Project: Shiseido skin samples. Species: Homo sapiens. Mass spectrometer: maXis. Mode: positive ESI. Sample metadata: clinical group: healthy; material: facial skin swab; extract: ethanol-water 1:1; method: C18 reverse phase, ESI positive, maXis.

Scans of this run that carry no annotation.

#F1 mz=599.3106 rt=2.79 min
469.558 100
401.158 92
588.934 86
321.118 77
337.064 74
494.831 67
488.807 62
529.604 59
486.814 57
478.985 56
420.144 55
448.835 53
176.059 51
597.258 51
527.949 48
298.917 45
496.922 38
436.887 34

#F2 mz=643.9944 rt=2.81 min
324.071 100
386.204 90
534.248 84
399.056 78
251.035 70
561.850 69
641.776 67
376.998 66
456.816 63
376.910 60
441.075 54
578.903 54
475.170 52
564.801 52
625.164 52
420.145 51
403.161 50
364.140 48
641.337 41
291.085 35
641.259 34
606.996 32
469.168 31
574.709 26
403.118 22
408.780 22
572.126 20
584.943 13

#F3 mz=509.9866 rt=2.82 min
498.491 100
507.494 85
355.111 41
480.489 32
231.949 30
436.033 28
507.994 28
357.229 27
391.849 26
379.127 25
465.267 25
395.481 23
464.878 23
446.789 23
309.136 23
502.100 23
398.068 22
507.539 21
490.860 20
463.239 20
453.949 19
474.955 18
506.777 17
400.815 16
451.253 16
508.324 16
340.928 15
489.817 15

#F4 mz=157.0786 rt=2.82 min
134.943 100
138.991 95
120.983 73
96.994 40

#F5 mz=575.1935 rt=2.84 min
309.064 100
411.323 94
572.213 93
135.098 92
352.959 84
482.701 81
513.153 78
490.975 76
251.020 75
456.179 75
250.821 75
323.218 73
400.441 68
190.104 66
520.170 66
290.030 64
418.877 64
468.495 62
385.049 61
527.008 56
187.075 54
345.102 54
478.779 54
557.131 53
382.857 51
447.983 49
450.842 48
370.231 47

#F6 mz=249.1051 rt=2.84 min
159.078 100
226.165 86
161.057 80
171.080 70
231.106 68
232.963 64
170.068 60
212.919 60
204.074 59
185.065 56
189.084 56
231.080 52
131.975 47
145.060 45
161.090 43
232.927 41
193.084 39
210.953 25
131.090 25
242.917 21
137.048 17
233.017 13
137.065 10
175.061 7

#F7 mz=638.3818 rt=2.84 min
638.391 100
621.375 40
177.117 27
495.164 24
456.507 18
496.153 17
250.024 17
635.481 17
140.067 16
556.993 16
494.883 15
332.037 14
449.807 14
381.048 14
622.368 13
372.874 12
429.074 12
434.071 12
609.188 12
470.814 12
463.808 11
475.177 11
498.108 11
267.152 11
133.082 11
553.336 10
570.189 10
249.107 10

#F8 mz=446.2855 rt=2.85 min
429.269 100
430.273 35
103.074 31
147.101 20
133.086 17
177.109 17
191.129 6
327.198 6
89.058 5
429.221 4
341.219 3
265.174 3
235.150 3
385.260 3
348.906 3
420.012 3
221.132 3
156.064 2
117.091 2
311.215 2
231.264 2
430.520 2
398.256 2
431.315 2
298.171 2

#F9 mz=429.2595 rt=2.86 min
103.073 100
177.114 53
147.100 49
133.084 45
89.057 26
221.143 18
297.186 14
191.129 13
239.146 10
134.087 9
383.907 9
427.154 8
336.080 8
186.070 8
233.087 7
342.209 7
131.070 7
167.057 7
178.114 7
295.167 7
390.091 7
192.127 7
368.873 7
323.210 6
161.056 6
298.159 6
203.140 6
120.078 6

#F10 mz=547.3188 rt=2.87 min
177.111 100
133.085 54
371.224 34
327.200 27
181.047 24
89.058 21
545.190 19
459.276 18
239.158 16
352.853 15
283.172 14
440.408 14
485.291 14
503.306 13
519.058 12
526.001 12
518.989 12
526.493 12
526.984 12
177.074 12
527.487 12
384.920 11
397.924 11
167.071 11
446.056 11
223.149 10
544.673 10
328.199 10

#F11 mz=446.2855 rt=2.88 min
429.268 100
444.164 32
103.075 28
430.268 21
411.059 10
265.158 8
434.741 8
297.973 7
431.269 7
133.086 6
386.246 6
147.097 5
160.007 5
375.098 5
443.161 5
175.093 5
177.111 5
444.235 5
425.252 5
219.149 4
279.014 3
429.823 3
110.972 3
429.700 2

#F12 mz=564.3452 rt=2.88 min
547.329 100
133.086 23
177.113 19
548.340 16
229.002 10
89.057 9
505.152 9
525.477 8
265.207 8
359.088 8
393.293 8
176.092 8
372.684 8
503.296 8
526.501 8
265.951 8
317.031 8
516.499 8
561.325 8
178.115 7
239.146 7
255.013 7
291.127 7
377.026 7
535.951 7
349.102 6
517.142 6
368.874 6

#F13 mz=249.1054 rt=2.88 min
187.074 100
203.073 73
204.080 65
218.090 47
195.118 42
167.070 39
217.093 33
189.088 31
130.079 30
91.065 29
199.132 29
231.089 28
167.027 27
187.099 27
204.109 27
159.075 25
206.090 25
197.005 24
186.065 23
107.049 23
161.096 23
232.931 20
170.073 20
220.054 18
232.241 18
212.975 17
144.054 11
172.083 9

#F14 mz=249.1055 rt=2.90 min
187.069 100
214.919 57
209.057 46
159.080 44
117.086 42
204.065 41
161.093 40
170.955 37
153.073 37
217.088 34
175.099 31
236.066 31
119.087 30
213.032 28
162.103 28
189.089 28
230.078 28
232.040 28
129.065 28
86.059 26
171.085 25
216.080 25
113.080 24
170.071 24
174.059 20
209.951 20
188.081 19
227.964 17

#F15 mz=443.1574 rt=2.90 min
147.099 100
353.998 51
385.144 49
376.161 48
397.240 46
376.874 42
202.113 41
148.108 39
293.008 37
103.068 36
308.905 34
328.213 34
385.926 34
441.102 33
264.802 32
308.054 31
423.007 30
441.223 30
225.020 28
366.205 28
329.979 27
141.956 26
221.120 25
346.873 25
386.233 24
421.142 21
235.118 20
425.833 17

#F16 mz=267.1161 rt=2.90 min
249.112 100
250.115 23
187.074 11
219.100 9
159.079 8
234.084 7
131.084 7
157.067 5
177.007 5
205.064 5
153.025 5
221.152 4
105.072 4
251.163 4
231.097 4
257.095 4
189.093 4
255.964 4
149.092 4
203.102 4
265.145 3
192.078 3
226.023 3
220.137 3
250.936 3
204.015 3
161.096 3
205.085 3

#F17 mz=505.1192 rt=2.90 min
505.126 100
443.163 85
444.175 52
272.103 32
280.962 31
419.857 29
433.954 27
486.797 27
249.122 27
310.832 27
181.050 25
221.082 25
327.212 23
366.384 23
374.117 23
437.899 22
223.064 20
418.451 19
340.833 19
376.942 19
488.809 18
340.078 18
422.841 18
313.089 17
326.384 17
332.885 16
301.022 15
415.116 15

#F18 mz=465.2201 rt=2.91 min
368.891 100
323.845 84
352.872 74
400.879 73
407.220 69
448.860 64
370.874 54
384.947 54
463.255 53
182.048 49
332.858 47
241.960 45
356.814 45
274.883 44
434.009 43
314.853 41
345.093 40
462.930 40
352.119 38
289.949 37
388.901 37
392.134 37
422.905 37
343.171 36
360.925 36
392.827 36
411.148 34
203.036 32

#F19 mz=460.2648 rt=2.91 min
443.173 100
147.099 73
236.989 61
444.300 61
109.065 61
353.180 58
147.083 58
317.108 56
350.880 55
405.410 54
285.109 54
400.172 54
388.899 50
155.016 45
298.953 45
103.036 45
299.197 45
251.047 44
242.030 39
163.070 39
273.031 38
334.882 33
441.009 32
273.961 31
283.955 31
304.896 30
444.116 24
386.875 22

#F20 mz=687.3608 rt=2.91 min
267.156 100
221.113 26
345.174 19
269.145 16
545.201 15
132.979 15
328.933 15
624.819 15
593.793 15
302.145 14
207.102 14
273.111 14
269.175 14
213.108 13
461.077 13
289.065 12
313.143 12
387.127 12
343.170 12
568.771 11
640.746 10
296.153 10
177.099 9
593.273 9
305.161 9
685.326 9
591.212 9
666.989 9

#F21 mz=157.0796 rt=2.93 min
157.083 100
133.975 31
138.052 11
138.987 8
136.100 7
86.096 7

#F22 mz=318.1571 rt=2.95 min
297.097 100
226.037 87
316.148 83
269.176 75
273.102 68
295.822 63
240.043 59
190.046 56
87.041 55
98.974 54
316.079 53
304.895 49
225.026 45
300.125 41
140.942 15
160.991 15
241.936 15

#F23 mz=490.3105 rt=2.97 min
473.294 100
133.085 25
474.300 18
147.102 18
177.112 14
103.072 13
284.705 8
134.085 6
291.182 6
430.327 5
165.087 5
355.088 5
89.061 5
272.119 4
428.186 4
331.237 4
317.137 4
303.138 4
452.818 4
191.130 4
315.111 4
323.189 4
174.083 3
221.134 3
271.036 3
371.217 3
386.245 3
329.145 3

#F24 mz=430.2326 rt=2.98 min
216.128 100
287.058 33
178.995 31
332.866 30
360.848 28
159.067 28
224.997 25
123.117 25
425.124 25
374.163 24
428.271 24
133.087 24
396.945 24
336.061 22
403.156 21
322.873 20
298.165 19
424.917 19
242.136 18
413.845 17
219.017 14
428.358 14
217.131 14
314.147 13
394.219 13
428.306 13
270.133 11
243.138 10

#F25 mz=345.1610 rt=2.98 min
137.059 100
163.072 65
327.162 50
131.058 34
175.080 31
328.974 29
278.937 29
155.064 27
203.102 24
209.009 24
291.047 23
103.055 22
271.224 22
310.172 21
338.196 21
231.073 21
256.899 21
133.088 20
151.095 19
305.078 19
235.104 18
265.058 18
325.143 17
233.140 17
225.132 16
295.131 15
307.182 15
174.968 15

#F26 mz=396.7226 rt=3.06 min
321.117 100
374.688 66
325.211 65
320.885 61
341.213 61
89.057 59
321.174 59
291.111 53
259.058 47
352.711 46
285.052 43
234.082 42
358.162 41
349.199 41
333.077 39
262.112 39
356.102 39
380.924 39
395.199 39
337.909 36
361.065 36
394.207 36
386.885 34
374.210 23
334.720 20
381.412 18
175.168 9

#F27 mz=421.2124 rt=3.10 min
167.069 100
89.059 63
383.146 45
318.169 38
387.175 36
419.241 33
310.344 32
203.105 32
357.992 31
233.065 29
217.082 28
293.116 28
345.180 27
238.115 27
405.194 25
139.080 24
275.093 24
325.948 24
343.130 24
403.153 24
418.740 24
272.099 23
207.064 22
107.050 22
168.069 21
264.072 21
181.056 21
263.244 21

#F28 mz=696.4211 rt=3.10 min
696.428 100
177.113 27
415.169 27
628.257 23
283.177 20
394.117 20
127.072 18
357.188 18
671.078 18
140.148 17
577.643 17
329.988 16
373.044 16
440.890 16
279.152 15
292.032 15
386.883 14
285.960 14
495.156 14
606.136 13
567.306 13
667.943 13
453.106 13
559.094 13
263.119 12
395.005 12
181.048 11
569.281 11

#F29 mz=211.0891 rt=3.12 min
211.092 100
124.122 44
191.954 36
161.993 29
181.000 26
135.114 21

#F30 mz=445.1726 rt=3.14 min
443.236 100
133.088 12
422.385 10
319.113 9
273.153 7
373.025 7
143.106 6
272.884 6
401.168 6
297.047 6
237.087 6
440.217 5
375.356 5
393.127 5
355.155 5
405.055 4
407.857 4
259.044 4
437.242 4
424.899 4
443.143 4
179.068 3
284.185 3
372.915 3
290.852 3
443.084 3
398.348 3
199.038 3

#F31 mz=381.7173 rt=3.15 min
133.084 100
110.039 94
301.083 78
251.156 64
240.107 64
177.105 61
225.108 61
175.073 58
376.807 55
168.100 53
210.117 50
320.226 50
254.143 49
179.143 46
360.083 44
202.098 44
263.184 44
313.141 44
232.125 43
318.991 42
347.175 42
357.054 42
230.989 37
233.075 36
345.220 36
282.885 34
154.960 31
196.106 31

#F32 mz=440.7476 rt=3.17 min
133.083 100
177.109 65
394.357 33
195.072 29
217.117 29
117.090 28
405.090 27
269.963 26
239.147 24
89.056 23
386.887 23
189.109 22
249.207 22
421.206 22
207.049 22
384.161 22
252.078 20
211.048 20
120.079 20
327.889 20
439.216 19
175.095 19
266.962 19
127.061 18
351.121 18
221.156 17
148.987 17
175.002 17

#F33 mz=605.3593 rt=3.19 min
133.084 100
103.074 84
147.101 71
177.111 40
89.059 38
371.238 19
309.204 18
221.140 14
235.157 12
532.481 11
526.505 10
267.035 10
165.112 9
517.352 9
296.039 9
353.217 9
227.136 9
385.246 9
148.101 8
213.055 8
191.145 8
209.136 8
239.148 8
561.345 8
104.075 8
325.039 8
417.241 7
322.671 7

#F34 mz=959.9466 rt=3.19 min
958.001 100
740.227 41
854.153 37
865.683 33
577.841 33
714.314 33
357.915 32
578.964 32
839.837 30
409.160 28
390.149 27
272.856 27
535.388 27
554.639 25
853.059 25
474.149 24
901.558 24
643.994 24
637.939 23
655.281 23
564.748 22
937.713 21
713.935 20
816.683 17
357.242 16
789.993 16
749.962 13
915.232 13

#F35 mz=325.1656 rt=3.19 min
323.169 100
197.043 70
318.906 50
177.110 48
139.037 41
161.009 35
187.041 34
294.920 33
250.188 9

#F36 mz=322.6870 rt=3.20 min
239.138 100
227.107 90
103.074 86
133.083 86
205.087 85
321.132 82
218.093 72
305.168 72
210.122 71
89.053 67
249.121 67
277.099 66
218.969 63
314.097 63
194.906 62
302.983 62
278.101 57
251.121 56
304.109 55
191.125 53
285.970 53
314.179 52
220.968 48
320.959 46
237.066 45
306.144 44
303.105 41

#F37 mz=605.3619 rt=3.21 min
605.369 100
603.190 96
147.098 93
103.075 69
133.086 66
429.259 55
293.950 42
476.310 41
246.916 38
181.059 37
506.813 35
414.315 34
268.103 31
425.121 31
567.685 30
134.087 28
289.105 28
315.885 27
329.198 27
489.301 27
350.060 26
443.764 26
327.360 26
490.852 26
344.053 25
497.200 24
297.120 23
320.978 22

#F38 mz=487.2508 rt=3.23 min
484.754 100
476.266 51
484.251 46
89.059 42
437.236 27
393.202 26
133.085 25
485.252 21
476.779 19
177.110 19
477.777 16
251.077 13
178.112 12
317.161 12
454.267 12
454.753 12
166.096 12
481.260 11
366.697 11
385.445 10
216.116 10
379.232 10
405.204 9
260.144 9
179.132 9
383.005 9
391.198 9
375.205 8

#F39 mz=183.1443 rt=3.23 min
156.137 100
100.072 24
159.970 24
96.054 13
131.980 12
148.973 12
177.975 10
157.139 9
166.975 6
136.824 2

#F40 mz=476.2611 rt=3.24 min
133.085 100
89.057 69
101.061 30
177.114 29
437.232 25
393.218 20
123.084 19
238.127 17
474.263 16
90.061 16
447.379 16
349.179 16
283.018 16
361.008 15
203.110 15
371.946 15
455.652 15
131.071 15
307.159 14
354.219 14
311.141 14
449.227 14
378.073 13
217.103 13
195.118 13
459.479 13
291.063 13
371.222 13

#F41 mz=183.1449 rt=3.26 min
156.137 100
183.146 66
157.138 53
159.969 52
100.989 30
105.032 28
141.958 28
153.040 27
100.075 26
174.987 24
146.972 23
140.059 21
179.107 16
155.027 15
180.823 8

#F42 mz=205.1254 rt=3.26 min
167.927 100
96.996 87
172.100 78
185.982 78
188.969 76
113.966 67
181.047 67
163.110 57

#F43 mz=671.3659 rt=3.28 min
565.950 100
201.046 93
667.495 89
390.417 81
557.470 81
485.990 79
288.068 72
472.912 72
534.913 69
204.054 68
480.990 66
550.813 66
574.916 64
576.738 64
479.030 59
631.435 57
205.049 55
458.155 54
394.161 53
130.084 49
297.190 48
439.390 48
549.637 47
552.036 45
654.224 45
435.170 44
181.047 39
375.987 38

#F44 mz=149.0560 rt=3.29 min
149.060 100
105.034 14
146.030 7

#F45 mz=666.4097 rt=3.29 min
233.078 100
263.139 33
251.076 33
220.015 26
315.202 26
178.119 25
499.047 24
455.827 23
584.521 22
191.134 22
293.034 22
642.344 22
356.869 21
245.161 20
588.295 20
339.035 20
235.111 19
327.069 19
566.242 18
662.892 18
428.155 18
516.322 17
438.251 17
415.157 16
235.079 16
595.082 16
234.080 16
385.049 15

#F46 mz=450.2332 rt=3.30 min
133.084 100
447.738 95
448.233 41
415.881 40
445.757 40
254.141 37
393.234 35
259.127 33
439.748 32
187.085 31
200.099 30
225.081 27
320.182 26
355.979 26
351.704 25
432.841 25
448.268 25
448.503 25
370.875 24
232.134 23
332.192 23
214.883 22
365.916 22
425.229 22
269.022 21
229.067 21
351.065 20
439.237 20

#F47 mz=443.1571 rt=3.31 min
443.161 100
233.076 30
133.083 24
441.255 18
428.268 17
320.867 15
423.242 15
124.112 14
327.086 14
303.104 13
125.028 13
313.836 12
184.104 12
205.029 11
395.192 11
177.107 11
261.156 11
371.055 10
311.146 10
382.922 6
374.749 5
338.912 4
391.445 4
341.874 3
133.120 2

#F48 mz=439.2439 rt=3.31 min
133.083 100
177.113 70
89.059 47
437.266 41
101.058 32
221.151 29
418.893 29
274.179 28
134.063 26
134.089 26
285.180 25
406.890 25
157.084 24
392.253 24
415.363 24
234.143 23
267.121 23
343.021 22
306.853 22
205.989 21
216.142 21
161.100 20
333.058 20
404.070 20
341.087 19
327.196 17
435.228 17
280.029 16

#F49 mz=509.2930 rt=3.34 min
177.114 100
507.496 82
498.483 62
133.085 42
277.198 42
268.953 41
499.002 37
453.050 37
171.107 36
283.171 34
145.089 34
189.113 33
473.030 33
177.088 32
317.094 32
162.066 31
292.104 31
472.241 30
259.162 30
331.124 30
498.536 30
89.056 29
417.165 29
222.148 28
444.236 27
246.916 27
493.374 27
410.842 26

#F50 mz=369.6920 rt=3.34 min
367.208 100
314.176 62
368.170 61
342.901 55
316.175 53
101.060 53
361.055 50
123.127 50
218.105 50
245.879 50
365.089 40
111.115 39
320.047 38
284.084 37
351.236 36
365.679 35
161.092 33
202.103 32
247.083 30
251.125 19
137.060 14
251.803 7

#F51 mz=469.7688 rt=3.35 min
133.088 100
461.265 76
89.058 40
248.948 39
325.941 38
177.116 37
447.249 35
429.149 33
303.106 32
362.302 31
461.765 31
303.832 30
459.284 28
341.909 28
404.926 28
331.849 27
210.115 26
221.134 26
258.846 25
287.175 24
419.391 23
451.976 23
326.867 23
350.171 23
395.006 22
287.128 20
449.280 20
206.086 19
